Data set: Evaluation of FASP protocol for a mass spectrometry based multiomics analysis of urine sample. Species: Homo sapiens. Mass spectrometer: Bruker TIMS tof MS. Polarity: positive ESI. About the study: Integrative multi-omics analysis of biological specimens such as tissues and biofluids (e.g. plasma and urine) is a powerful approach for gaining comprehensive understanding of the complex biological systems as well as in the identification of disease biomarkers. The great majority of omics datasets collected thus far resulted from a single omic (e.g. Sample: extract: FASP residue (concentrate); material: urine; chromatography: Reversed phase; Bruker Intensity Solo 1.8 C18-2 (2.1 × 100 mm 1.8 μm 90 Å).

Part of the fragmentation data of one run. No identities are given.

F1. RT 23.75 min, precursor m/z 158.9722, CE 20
x=147.0320; int=100
x=56.9432; int=90
x=43.0167; int=82
x=41.0511; int=71
x=55.9356; int=55
x=88.9678; int=29

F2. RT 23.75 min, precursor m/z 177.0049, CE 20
x=43.0529; int=100
x=71.9286; int=51
x=55.9333; int=48
x=175.4442; int=14
x=42.2806; int=13
x=54.8293; int=13
x=57.8779; int=13
x=61.7353; int=13
x=69.9208; int=13
x=94.7258; int=13
x=107.1358; int=13
x=118.0310; int=13
x=121.2942; int=13

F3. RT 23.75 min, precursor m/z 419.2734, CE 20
x=419.2701; int=100
x=46.0654; int=68
x=145.9195; int=64
x=222.9527; int=59
x=315.8595; int=51
x=303.8691; int=41
x=359.2140; int=39
x=339.1915; int=32
x=335.9391; int=31
x=181.9784; int=12
x=217.1636; int=12
x=246.1575; int=12
x=251.0145; int=12
x=281.7724; int=12
x=307.2532; int=12
x=324.1754; int=12
x=331.9699; int=12
x=360.2154; int=12
x=360.7943; int=12
x=397.1766; int=12
x=415.0459; int=12

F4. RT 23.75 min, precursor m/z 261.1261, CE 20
x=56.9417; int=100
x=261.1293; int=83
x=158.9701; int=64
x=167.9478; int=64
x=223.8810; int=64
x=43.0174; int=49
x=169.8906; int=49
x=149.1068; int=48
x=96.9355; int=45
x=57.0179; int=39
x=179.9318; int=13
x=233.2519; int=13

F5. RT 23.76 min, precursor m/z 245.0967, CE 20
x=43.0414; int=100
x=42.5837; int=22
x=45.7545; int=22
x=59.4282; int=22
x=66.4404; int=22
x=77.1813; int=22
x=146.7425; int=22
x=183.1783; int=22

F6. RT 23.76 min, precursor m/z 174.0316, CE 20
x=52.0060; int=100
x=60.7146; int=100
x=130.4014; int=100
x=165.0965; int=100

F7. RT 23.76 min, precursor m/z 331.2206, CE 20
x=43.0158; int=100
x=45.0363; int=97
x=331.2194; int=87
x=175.1111; int=81
x=71.0835; int=79
x=132.9013; int=73
x=178.9209; int=57
x=43.0537; int=56
x=150.9133; int=51
x=175.9071; int=49
x=209.9361; int=47
x=103.9472; int=41
x=239.2333; int=40
x=46.8991; int=12
x=97.8846; int=12
x=146.9559; int=12
x=182.9444; int=12
x=247.9659; int=12
x=281.7118; int=12

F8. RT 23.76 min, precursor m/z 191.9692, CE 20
x=55.0179; int=100
x=56.9432; int=85
x=78.0231; int=17
x=162.8945; int=17

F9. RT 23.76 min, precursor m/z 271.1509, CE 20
x=58.0647; int=100
x=254.2427; int=82
x=144.9637; int=78
x=107.9275; int=69
x=143.0256; int=53
x=150.9339; int=53
x=191.8775; int=16
x=235.9530; int=16

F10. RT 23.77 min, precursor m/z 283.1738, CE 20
x=45.0332; int=100
x=73.0278; int=99
x=41.0379; int=83
x=69.0694; int=83
x=190.9560; int=51
x=55.0540; int=42
x=263.1017; int=41
x=152.9177; int=36
x=59.7728; int=13
x=61.3814; int=12
x=168.0337; int=12
x=175.9859; int=12
x=265.4193; int=12
x=270.5910; int=12

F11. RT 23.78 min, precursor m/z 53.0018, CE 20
x=43.3937; int=100

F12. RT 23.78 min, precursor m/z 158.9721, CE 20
x=55.9440; int=100
x=56.9402; int=72
x=70.9420; int=72
x=41.2255; int=17
x=43.6695; int=17
x=44.3368; int=17
x=65.8243; int=17

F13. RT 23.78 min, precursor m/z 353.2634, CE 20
x=45.0343; int=100
x=336.9363; int=72
x=207.9410; int=53
x=231.9026; int=42
x=118.1062; int=12
x=170.9680; int=12
x=192.1715; int=12

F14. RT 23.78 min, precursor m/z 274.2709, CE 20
x=274.2702; int=100
x=213.9927; int=83
x=158.9736; int=78
x=55.0533; int=52
x=256.2589; int=39
x=114.9828; int=36
x=55.9335; int=33
x=107.8839; int=9
x=158.1157; int=9
x=175.0696; int=9

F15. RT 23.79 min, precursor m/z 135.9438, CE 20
x=80.4434; int=100
x=89.2602; int=100
x=107.1082; int=100
x=115.5173; int=100
x=125.7837; int=100

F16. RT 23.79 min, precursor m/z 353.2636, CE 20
x=165.0922; int=100
x=45.0355; int=78
x=250.9172; int=64
x=122.0661; int=63
x=188.8974; int=44
x=62.0172; int=15
x=125.9459; int=15
x=315.1663; int=15

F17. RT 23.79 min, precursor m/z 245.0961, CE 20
x=71.0847; int=100
x=57.0696; int=90
x=57.0353; int=85
x=58.0648; int=58

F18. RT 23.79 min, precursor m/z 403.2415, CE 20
x=57.0688; int=100
x=145.0637; int=57
x=111.0907; int=14
x=182.9720; int=14
x=200.1531; int=14
x=210.0520; int=14
x=212.0293; int=14
x=248.9718; int=14
x=293.0188; int=14
x=304.1123; int=14
x=332.8869; int=14

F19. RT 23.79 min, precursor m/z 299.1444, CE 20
x=177.1115; int=100
x=45.0326; int=84
x=160.9085; int=75
x=98.8604; int=18
x=114.9033; int=18
x=164.0037; int=18
x=170.1633; int=18
x=232.8464; int=18
x=236.2476; int=18
x=269.1864; int=18

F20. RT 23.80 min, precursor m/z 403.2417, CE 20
x=403.2394; int=100
x=179.1002; int=39
x=342.9116; int=34
x=115.9537; int=14
x=64.9296; int=7
x=75.9682; int=7
x=110.9980; int=7
x=179.9402; int=7
x=206.8614; int=7
x=234.1217; int=7
x=291.8254; int=7
x=298.1638; int=7
x=401.3095; int=7

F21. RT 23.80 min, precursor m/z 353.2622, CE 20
x=45.0336; int=100
x=128.9621; int=23
x=146.8659; int=19
x=152.9279; int=9
x=170.0772; int=4
x=180.9621; int=4
x=283.9109; int=4
x=291.8415; int=4
x=323.2027; int=4

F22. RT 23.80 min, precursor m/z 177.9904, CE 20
x=137.0163; int=100
x=55.8301; int=22
x=60.2843; int=22
x=77.4355; int=22
x=78.3678; int=22
x=89.6765; int=22
x=130.6636; int=22
x=137.7237; int=22

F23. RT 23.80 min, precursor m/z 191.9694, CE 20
x=74.9513; int=100
x=55.9324; int=98
x=44.5757; int=22
x=61.3371; int=22
x=184.1006; int=22

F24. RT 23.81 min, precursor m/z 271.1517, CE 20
x=45.0329; int=100
x=55.0527; int=52
x=105.9355; int=48
x=182.9062; int=46
x=231.0278; int=40
x=55.9334; int=38
x=242.2430; int=38
x=183.9111; int=34
x=116.9070; int=32
x=255.2484; int=26
x=145.8756; int=10

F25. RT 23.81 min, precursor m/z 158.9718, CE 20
x=56.9418; int=100
x=70.9549; int=75
x=55.9337; int=42
x=58.0653; int=21
x=58.9506; int=10

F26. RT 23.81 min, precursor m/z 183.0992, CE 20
x=69.0323; int=100
x=163.0413; int=92
x=132.9007; int=89
x=82.8949; int=25
x=135.0804; int=25

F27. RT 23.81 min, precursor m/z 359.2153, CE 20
x=159.9930; int=100
x=359.2144; int=95
x=85.0338; int=78
x=301.0749; int=63
x=299.2917; int=52
x=282.0519; int=46
x=106.9943; int=14
x=352.8318; int=14

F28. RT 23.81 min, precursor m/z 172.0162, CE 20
x=55.9345; int=100
x=60.4528; int=17
x=65.7937; int=17
x=78.8583; int=17
x=92.8263; int=17
x=96.6568; int=17
x=148.2926; int=17

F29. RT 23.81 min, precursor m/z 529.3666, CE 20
x=417.2160; int=100
x=273.2165; int=69
x=469.1152; int=67
x=309.1427; int=63
x=428.7665; int=63
x=45.0345; int=54
x=331.2179; int=52
x=393.8857; int=46
x=55.9805; int=17
x=199.9575; int=17
x=242.7222; int=17
x=303.0525; int=17
x=391.9131; int=17
x=469.3835; int=17
x=508.8527; int=17

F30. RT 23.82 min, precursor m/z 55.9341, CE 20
x=55.9340; int=100
